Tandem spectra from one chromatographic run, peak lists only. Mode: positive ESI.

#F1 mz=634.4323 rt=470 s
m/z       Intensity
-------------------
462.3220  999
444.3114  282
634.4341  271
426.3008  66

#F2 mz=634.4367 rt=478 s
m/z       Intensity
-------------------
462.3220  999
634.4356  183
444.3113  139

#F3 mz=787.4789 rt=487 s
m/z       Intensity
-------------------
315.2298  999
333.2403  593
413.2665  319

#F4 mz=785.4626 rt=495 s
m/z       Intensity
-------------------
315.2299  999
333.2404  531
411.2510  259

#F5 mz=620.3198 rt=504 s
m/z       Intensity
-------------------
230.0426  999
620.3195  904
413.2666  274

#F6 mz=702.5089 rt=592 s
m/z       Intensity
-------------------
291.1948  999
277.2165  987
81.0706   932
125.0964  828
95.0862   751
109.1017  683
193.1232  669
307.2269  608
173.1172  601
89.0604   600

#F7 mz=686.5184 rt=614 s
m/z       Intensity
-------------------
307.2269  999
293.2114  995
103.0395  988
277.2166  962
125.0965  923
173.1181  900
81.0706   804
95.0862   801
109.1017  728
275.2009  702

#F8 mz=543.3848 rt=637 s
m/z       Intensity
-------------------
543.3873  999
251.1256  262
485.3817  114

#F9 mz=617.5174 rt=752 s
m/z       Intensity
-------------------
617.5182  999
321.2404  182
335.2559  57
323.2564  14
319.2613  6

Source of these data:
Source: Mus musculus
Acquired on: Q Exactive
Preparation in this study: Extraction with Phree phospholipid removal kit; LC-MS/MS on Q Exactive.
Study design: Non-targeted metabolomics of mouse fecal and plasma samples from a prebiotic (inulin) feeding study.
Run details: material: feces; extract: Phree phospholipid removal kit; treatment: inulin prebiotic
Study: Plasma and Fecal Samples
